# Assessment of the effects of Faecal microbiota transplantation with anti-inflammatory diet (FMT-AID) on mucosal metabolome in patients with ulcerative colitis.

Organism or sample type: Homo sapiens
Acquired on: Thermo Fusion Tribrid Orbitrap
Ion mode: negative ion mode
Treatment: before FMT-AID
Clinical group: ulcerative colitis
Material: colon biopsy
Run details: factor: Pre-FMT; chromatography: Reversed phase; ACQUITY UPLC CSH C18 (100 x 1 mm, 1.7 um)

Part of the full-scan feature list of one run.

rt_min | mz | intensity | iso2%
6.73 | 261.1247 | 1.1e4 | -
6.73 | 391.9915 | 9.7e3 | -
6.73 | 199.0013 | 8.4e3 | -
6.73 | 231.8714 | 7.4e3 | -
6.73 | 406.9560 | 7.0e3 | -
6.73 | 155.0712 | 6.1e3 | -
6.76 | 376.1516 | 8.6e4 | -
6.76 | 279.0236 | 7.9e4 | -
6.76 | 332.1254 | 3.1e4 | -
6.76 | 112.9989 | 2.2e4 | -
6.76 | 194.0510 | 1.6e4 | -
6.76 | 514.8935 | 1.4e4 | -
6.76 | 456.2466 | 1.3e4 | -
6.76 | 289.9344 | 9.3e3 | -
6.76 | 502.1181 | 8.7e3 | -
6.76 | 254.9171 | 8.4e3 | -
6.76 | 131.9474 | 6.9e3 | -
6.76 | 159.9792 | 6.8e3 | -
6.76 | 202.0180 | 6.5e3 | -
6.79 | 149.0243 | 3.9e4 | -
6.79 | 683.4467 | 3.1e4 | -
6.79 | 275.8799 | 1.8e4 | -
6.79 | 250.0722 | 1.2e4 | -
6.79 | 453.2358 | 7.7e3 | -
6.79 | 342.1673 | 7.5e3 | -
6.79 | 95.0249 | 6.8e3 | -
6.79 | 388.9511 | 6.6e3 | -
6.82 | 442.2309 | 3.9e4 | -
6.82 | 152.9784 | 3.7e4 | -
6.82 | 256.9553 | 3.4e4 | -
6.82 | 338.9685 | 2.5e4 | -
6.82 | 305.0183 | 8.3e3 | -
6.82 | 173.1183 | 7.2e3 | -
6.82 | 398.0085 | 6.6e3 | -
6.85 | 531.2787 | 8.3e4 | -
6.85 | 413.2044 | 7.9e4 | -
6.85 | 91.0132 | 4.3e4 | -
6.85 | 241.1195 | 3.4e4 | -
6.85 | 326.2087 | 2.3e4 | -
6.85 | 743.4064 | 1.7e4 | -
